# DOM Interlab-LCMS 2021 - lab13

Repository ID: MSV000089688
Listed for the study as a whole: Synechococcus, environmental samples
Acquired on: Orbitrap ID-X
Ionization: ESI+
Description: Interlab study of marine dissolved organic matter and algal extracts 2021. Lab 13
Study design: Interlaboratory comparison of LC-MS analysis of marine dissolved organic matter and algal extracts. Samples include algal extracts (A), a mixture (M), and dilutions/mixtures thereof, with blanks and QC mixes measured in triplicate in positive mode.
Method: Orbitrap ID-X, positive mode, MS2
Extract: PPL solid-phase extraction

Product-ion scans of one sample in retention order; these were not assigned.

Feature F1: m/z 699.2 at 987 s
105.1; 1.4 | 173.5; 1.6 | 173.5; 6.2 | 523.0; 31.1 | 524.0; 12.7 | 699.2; 100.0 | 699.4; 1.7

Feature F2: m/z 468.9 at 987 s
89.1; 69.7 | 133.2; 49.8 | 177.3; 14.7 | 195.3; 5.4 | 239.4; 15.2 | 283.5; 100.0 | 284.5; 12.5 | 451.8; 9.5 | 468.9; 5.8

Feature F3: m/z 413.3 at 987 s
70.2; 11.9 | 81.0; 51.6 | 83.0; 50.1 | 91.1; 100.0 | 128.7; 12.1 | 130.1; 28.0 | 140.2; 12.2 | 146.8; 14.3 | 159.1; 34.3 | 173.5; 24.8 | 219.1; 26.2 | 237.1; 20.3 | 283.3; 13.2 | 313.6; 12.8

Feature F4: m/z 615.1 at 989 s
81.0; 9.3 | 87.1; 7.6 | 89.1; 100.0 | 91.1; 7.2 | 133.2; 87.8 | 173.5; 10.4 | 177.3; 26.3 | 217.1; 20.4 | 221.4; 6.7 | 227.2; 11.7 | 415.7; 95.4 | 416.7; 19.9 | 574.1; 6.4 | 615.1; 44.5

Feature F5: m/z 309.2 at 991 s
59.1; 11.7 | 91.1; 100.0 | 159.1; 32.9 | 173.5; 6.1 | 227.2; 6.3 | 309.4; 7.8 | 309.5; 4.3

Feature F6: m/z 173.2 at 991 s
59.5; 5.4 | 72.2; 11.0 | 86.2; 5.5 | 91.1; 9.1 | 94.4; 6.4 | 100.2; 23.6 | 122.8; 5.3 | 128.3; 15.0 | 146.8; 8.0 | 146.9; 9.2 | 146.9; 5.5 | 151.4; 5.5 | 173.2; 100.0 | 173.5; 9.3

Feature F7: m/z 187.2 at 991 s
63.0; 29.1 | 83.2; 15.5 | 88.1; 70.8 | 119.1; 53.3 | 120.1; 61.3 | 122.1; 18.7 | 123.1; 19.6 | 142.1; 100.0 | 143.1; 86.5 | 145.1; 59.8 | 146.1; 37.7 | 146.1; 16.9 | 184.2; 13.9 | 187.3; 34.0

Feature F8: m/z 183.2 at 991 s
57.0; 4.7 | 60.0; 29.4 | 101.1; 28.4 | 114.1; 22.9 | 119.1; 100.0 | 129.1; 4.9 | 132.1; 4.5 | 142.1; 5.8 | 142.1; 78.3 | 155.1; 5.0

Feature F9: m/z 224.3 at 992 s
93.2; 51.0 | 114.1; 98.9 | 121.2; 18.1 | 132.1; 34.7 | 142.1; 34.7 | 155.1; 100.0 | 156.1; 34.6 | 160.1; 33.6 | 165.2; 33.3 | 173.5; 18.4 | 179.2; 52.6 | 183.2; 74.2 | 201.2; 35.2 | 224.4; 85.3

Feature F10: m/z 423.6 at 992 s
83.0; 12.9 | 89.1; 16.0 | 91.1; 16.7 | 133.2; 9.2 | 146.8; 3.5 | 146.9; 3.6 | 159.1; 8.3 | 173.5; 4.1 | 177.3; 3.7 | 195.3; 4.1 | 219.1; 13.7 | 227.2; 10.2 | 239.4; 16.4 | 423.6; 100.0

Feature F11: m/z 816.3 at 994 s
173.5; 7.6 | 173.5; 43.4 | 173.6; 11.5 | 201.9; 6.4 | 272.6; 6.3 | 351.6; 10.9 | 397.5; 6.5 | 500.2; 6.3 | 590.1; 57.0 | 591.1; 100.0 | 592.1; 61.2 | 702.0; 6.7 | 731.3; 6.4 | 767.2; 6.0

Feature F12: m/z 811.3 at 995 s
95.2; 6.3 | 173.5; 12.7 | 237.5; 8.7 | 239.5; 6.7 | 311.6; 73.0 | 312.6; 18.5 | 313.6; 100.0 | 314.6; 30.0 | 537.8; 10.5 | 538.8; 5.8 | 539.8; 17.7 | 540.8; 8.2 | 550.0; 68.8 | 551.0; 45.6

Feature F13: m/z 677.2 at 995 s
173.5; 5.4 | 216.4; 13.6 | 266.5; 19.6 | 284.6; 24.8 | 285.6; 4.2 | 464.9; 8.2 | 482.9; 100.0 | 483.9; 38.9 | 501.0; 62.5 | 502.0; 24.2 | 659.1; 5.7

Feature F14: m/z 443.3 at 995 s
91.1; 100.0 | 159.1; 35.2 | 173.5; 7.8 | 227.2; 23.1 | 239.1; 16.5 | 261.1; 14.4 | 307.2; 24.6

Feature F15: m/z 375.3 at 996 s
91.1; 100.0 | 130.1; 15.0 | 159.1; 26.1 | 173.5; 8.4 | 173.5; 12.9 | 239.1; 18.8 | 261.1; 9.7 | 271.1; 4.4

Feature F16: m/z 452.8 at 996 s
89.1; 54.3 | 91.1; 7.8 | 130.1; 4.9 | 133.2; 41.9 | 163.3; 5.5 | 177.3; 8.0 | 195.3; 4.4 | 239.4; 100.0 | 240.4; 9.5 | 317.5; 6.8 | 371.5; 39.8 | 435.8; 4.0

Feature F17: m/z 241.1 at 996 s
59.0; 5.6 | 62.4; 5.6 | 65.0; 21.7 | 68.3; 4.5 | 75.8; 4.3 | 91.1; 100.0 | 99.7; 4.3 | 159.1; 30.1 | 173.5; 19.2 | 173.5; 20.8 | 177.1; 4.5 | 198.9; 4.5 | 200.4; 4.2 | 200.4; 28.1

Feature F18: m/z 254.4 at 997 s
66.8; 6.5 | 89.3; 4.1 | 91.1; 5.1 | 92.1; 4.1 | 106.5; 4.3 | 134.1; 4.2 | 173.5; 16.6 | 198.2; 4.3 | 198.3; 100.0 | 199.7; 4.5 | 240.6; 5.1 | 254.4; 49.8 | 254.4; 5.3 | 254.5; 5.8

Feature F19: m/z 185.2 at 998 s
62.0; 13.3 | 99.1; 6.5 | 117.1; 53.6 | 118.1; 62.1 | 121.1; 26.7 | 126.1; 5.5 | 140.1; 97.4 | 141.1; 100.0 | 144.1; 57.0 | 145.1; 5.6 | 173.5; 5.7 | 181.2; 7.1 | 182.2; 6.8 | 185.2; 11.8

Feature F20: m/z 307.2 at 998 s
63.0; 11.5 | 91.1; 100.0 | 130.1; 30.3 | 173.5; 12.5 | 239.1; 4.9

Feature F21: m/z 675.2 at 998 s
200.4; 15.1 | 266.5; 13.7 | 284.6; 24.9 | 285.6; 4.3 | 302.6; 6.1 | 448.9; 4.3 | 466.9; 100.0 | 467.9; 33.6 | 485.0; 53.3 | 486.0; 22.9 | 586.1; 4.3

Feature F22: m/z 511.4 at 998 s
81.0; 6.1 | 89.1; 12.3 | 91.1; 100.0 | 126.8; 5.3 | 133.2; 9.6 | 159.1; 50.0 | 173.5; 21.7 | 173.5; 10.2 | 227.2; 54.6 | 239.1; 24.5 | 261.1; 14.3 | 307.2; 58.7 | 308.2; 6.5 | 420.5; 5.7

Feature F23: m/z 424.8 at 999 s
81.0; 4.4 | 89.1; 62.2 | 91.1; 4.3 | 133.2; 46.0 | 173.5; 4.6 | 173.5; 8.0 | 177.3; 6.7 | 195.3; 12.9 | 239.4; 100.0 | 240.4; 7.5 | 343.5; 4.3 | 357.5; 67.4 | 407.7; 6.8 | 424.6; 8.7

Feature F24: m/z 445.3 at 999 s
81.0; 7.4 | 91.1; 100.0 | 159.1; 38.6 | 163.6; 4.2 | 173.5; 30.3 | 173.5; 11.0 | 202.3; 4.9 | 227.2; 25.6 | 241.1; 18.8 | 263.1; 12.5 | 298.6; 4.5 | 304.0; 4.6 | 309.2; 26.7 | 341.5; 4.4

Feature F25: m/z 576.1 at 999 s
76.4; 3.8 | 79.1; 3.7 | 89.1; 4.0 | 91.1; 9.6 | 140.2; 3.9 | 173.5; 30.0 | 187.5; 4.0 | 203.4; 4.0 | 252.8; 3.9 | 326.7; 3.8 | 357.5; 4.0 | 358.5; 4.1 | 576.0; 17.3 | 576.1; 100.0

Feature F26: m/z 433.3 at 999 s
81.0; 66.2 | 91.1; 100.0 | 146.8; 9.9 | 146.9; 7.9 | 146.9; 7.4 | 159.1; 25.9 | 173.5; 9.6 | 217.1; 9.1 | 227.2; 13.9 | 251.1; 11.7 | 253.1; 7.5 | 297.2; 19.8 | 307.2; 8.7 | 365.5; 9.9

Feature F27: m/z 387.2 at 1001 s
63.0; 10.4 | 85.1; 6.1 | 91.1; 100.0 | 125.2; 5.8 | 130.1; 23.7 | 170.7; 6.2 | 173.5; 43.8 | 239.1; 9.7 | 278.2; 6.3 | 325.7; 8.9 | 326.7; 6.2 | 375.1; 5.9 | 387.5; 6.6 | 387.6; 17.9

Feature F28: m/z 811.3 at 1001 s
173.5; 9.8 | 237.5; 9.6 | 239.5; 7.0 | 311.6; 64.1 | 312.6; 48.0 | 313.6; 100.0 | 314.6; 59.5 | 315.6; 11.6 | 538.8; 10.1 | 539.8; 14.4 | 540.8; 12.7 | 550.0; 30.3 | 551.0; 62.8 | 552.0; 31.6

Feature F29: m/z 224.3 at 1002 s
93.2; 30.1 | 114.1; 100.0 | 121.2; 13.3 | 132.1; 16.1 | 138.1; 15.8 | 142.1; 48.9 | 155.1; 21.2 | 156.1; 21.3 | 160.1; 19.5 | 165.2; 21.7 | 178.1; 14.3 | 183.2; 15.3 | 201.2; 16.7 | 224.4; 45.7

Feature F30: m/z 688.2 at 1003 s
84.1; 23.3 | 96.1; 22.2 | 126.2; 37.3 | 133.2; 18.8 | 144.2; 100.0 | 173.5; 42.9 | 320.6; 22.7 | 338.6; 47.6 | 350.6; 32.0 | 380.7; 21.8 | 398.7; 36.6 | 503.8; 14.4 | 670.2; 77.0 | 671.2; 45.0

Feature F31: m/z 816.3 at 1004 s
173.5; 100.0 | 329.5; 8.4 | 351.6; 9.3 | 357.9; 8.1 | 557.1; 8.7 | 578.8; 9.4 | 587.2; 8.5 | 590.1; 47.0 | 591.1; 91.4 | 592.1; 56.4 | 688.5; 9.8 | 726.9; 8.8 | 777.2; 8.2 | 795.4; 8.1

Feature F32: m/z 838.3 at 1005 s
173.5; 28.9 | 204.4; 6.2 | 227.2; 10.3 | 271.3; 6.2 | 313.6; 21.6 | 314.6; 5.6 | 337.6; 8.9 | 499.4; 6.4 | 577.1; 11.4 | 578.1; 11.2 | 581.8; 21.6 | 583.8; 28.0 | 584.8; 17.8 | 838.3; 100.0

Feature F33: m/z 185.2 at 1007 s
58.0; 6.3 | 62.0; 9.6 | 99.1; 6.7 | 117.1; 55.3 | 118.1; 61.6 | 121.1; 28.0 | 140.1; 90.3 | 141.1; 100.0 | 144.1; 55.2 | 162.1; 6.7 | 173.5; 19.2 | 181.2; 8.9 | 182.2; 6.1 | 185.2; 10.5

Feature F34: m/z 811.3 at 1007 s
95.2; 7.1 | 173.5; 9.7 | 237.5; 8.2 | 239.5; 6.5 | 311.6; 79.3 | 312.6; 22.2 | 313.6; 100.0 | 314.6; 25.4 | 465.7; 5.3 | 537.8; 12.5 | 539.8; 15.6 | 540.8; 6.4 | 550.0; 70.7 | 551.0; 45.6

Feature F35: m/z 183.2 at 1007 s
60.0; 22.4 | 114.1; 12.4 | 119.1; 46.8 | 132.1; 4.3 | 142.1; 100.0 | 155.1; 10.2 | 183.2; 7.0

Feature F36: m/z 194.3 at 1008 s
58.1; 25.7 | 107.2; 13.9 | 112.1; 5.7 | 135.2; 94.3 | 173.5; 5.1 | 176.2; 11.9 | 194.3; 100.0

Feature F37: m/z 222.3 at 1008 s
58.1; 51.0 | 91.1; 29.7 | 112.1; 45.0 | 113.1; 37.3 | 119.2; 49.0 | 135.2; 29.1 | 140.1; 21.4 | 141.1; 40.2 | 163.2; 29.7 | 178.3; 37.3 | 181.3; 15.2 | 182.2; 15.3 | 222.3; 100.0 | 222.4; 15.9

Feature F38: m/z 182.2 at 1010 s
58.0; 10.2 | 99.1; 19.6 | 113.1; 7.1 | 117.1; 58.2 | 118.1; 4.4 | 118.1; 7.7 | 118.1; 19.6 | 126.1; 12.4 | 140.1; 100.0 | 141.1; 30.0 | 141.3; 13.7

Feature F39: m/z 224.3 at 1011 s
93.2; 27.2 | 98.1; 10.5 | 114.1; 100.0 | 121.2; 10.4 | 132.1; 12.8 | 138.1; 9.9 | 142.1; 53.1 | 155.1; 20.7 | 156.1; 13.5 | 160.1; 20.3 | 165.2; 18.9 | 183.2; 16.6 | 201.2; 12.3 | 224.4; 47.8

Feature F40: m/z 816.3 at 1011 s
173.5; 15.2 | 173.5; 14.1 | 215.4; 9.3 | 215.8; 8.3 | 293.5; 9.9 | 313.1; 10.2 | 328.4; 8.8 | 352.6; 10.0 | 393.4; 9.7 | 433.3; 8.4 | 590.1; 49.7 | 591.1; 100.0 | 592.1; 54.3 | 812.5; 9.8

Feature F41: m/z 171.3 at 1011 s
55.1; 33.9 | 57.1; 7.1 | 63.0; 6.9 | 63.1; 4.9 | 67.1; 5.5 | 72.1; 93.4 | 83.2; 26.4 | 89.2; 66.7 | 100.2; 9.5 | 102.8; 5.2 | 103.6; 5.0 | 114.3; 5.5 | 130.3; 11.7 | 171.3; 100.0

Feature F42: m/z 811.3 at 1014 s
95.2; 6.0 | 237.5; 8.8 | 239.5; 6.9 | 311.6; 81.6 | 312.6; 23.3 | 313.6; 100.0 | 314.6; 29.0 | 465.7; 5.7 | 537.8; 9.7 | 538.8; 5.8 | 539.8; 18.5 | 540.8; 7.2 | 550.0; 68.7 | 551.0; 48.3

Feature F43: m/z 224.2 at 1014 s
93.2; 30.7 | 98.1; 10.8 | 114.1; 100.0 | 121.2; 11.5 | 132.1; 15.6 | 138.1; 10.1 | 142.1; 52.7 | 155.1; 19.5 | 156.1; 13.6 | 160.1; 18.3 | 165.2; 21.4 | 183.2; 14.6 | 201.2; 11.5 | 224.4; 51.1

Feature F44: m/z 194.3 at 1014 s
58.1; 22.6 | 107.2; 12.2 | 112.1; 6.3 | 113.1; 3.9 | 130.1; 4.5 | 135.2; 87.8 | 153.1; 5.1 | 153.2; 4.7 | 173.5; 5.7 | 173.5; 18.4 | 176.2; 13.3 | 194.3; 100.0

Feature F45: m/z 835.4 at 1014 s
173.5; 13.8 | 173.5; 100.0 | 173.6; 18.3 | 271.3; 14.9 | 313.6; 86.7 | 314.6; 36.7 | 329.4; 18.5 | 337.6; 44.9 | 356.6; 14.0 | 459.5; 13.9 | 576.1; 41.0 | 577.1; 38.4 | 581.8; 55.5 | 583.8; 90.3

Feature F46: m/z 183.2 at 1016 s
60.0; 22.9 | 73.0; 4.2 | 114.1; 20.6 | 119.1; 47.8 | 132.1; 6.3 | 142.1; 100.0 | 155.1; 16.9 | 183.2; 6.8

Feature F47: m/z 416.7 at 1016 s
71.2; 14.1 | 85.2; 9.5 | 89.1; 51.5 | 91.1; 13.2 | 107.2; 5.2 | 133.2; 15.3 | 149.9; 4.4 | 151.2; 58.4 | 173.5; 7.0 | 173.5; 19.8 | 308.8; 4.4 | 319.6; 100.0 | 320.6; 19.3 | 375.6; 4.4

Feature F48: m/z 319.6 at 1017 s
71.2; 7.0 | 85.2; 4.6 | 89.1; 15.3 | 151.2; 11.6 | 166.3; 10.2 | 173.5; 7.1 | 219.3; 16.2 | 278.5; 12.5 | 279.4; 100.0 | 279.4; 5.0

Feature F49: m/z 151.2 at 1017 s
77.6; 9.3 | 78.1; 48.5 | 86.6; 16.8 | 87.1; 81.2 | 89.1; 11.5 | 89.6; 69.1 | 98.1; 15.1 | 98.6; 100.0 | 109.6; 6.8 | 110.1; 44.6 | 113.1; 10.4 | 114.1; 65.7 | 128.1; 5.2 | 132.1; 14.1

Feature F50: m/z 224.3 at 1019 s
57.0; 9.9 | 93.2; 26.1 | 98.1; 10.6 | 114.1; 100.0 | 121.2; 11.2 | 132.1; 14.8 | 142.1; 52.8 | 155.1; 18.4 | 156.1; 8.7 | 160.1; 18.5 | 165.2; 16.6 | 183.2; 16.4 | 201.2; 8.9 | 224.4; 40.9

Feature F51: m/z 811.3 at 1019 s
95.2; 6.6 | 237.5; 8.4 | 239.5; 6.9 | 311.6; 74.6 | 312.6; 23.4 | 313.6; 100.0 | 314.6; 27.7 | 465.7; 5.6 | 537.8; 10.8 | 538.8; 4.9 | 539.8; 16.5 | 540.8; 8.1 | 550.0; 61.7 | 551.0; 46.8

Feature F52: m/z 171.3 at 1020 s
54.6; 4.5 | 55.1; 20.4 | 72.1; 73.7 | 82.1; 5.2 | 83.2; 19.0 | 87.1; 4.8 | 89.2; 56.9 | 100.2; 5.8 | 103.0; 4.4 | 108.0; 5.4 | 119.7; 4.7 | 130.3; 12.1 | 146.7; 4.4 | 171.3; 100.0
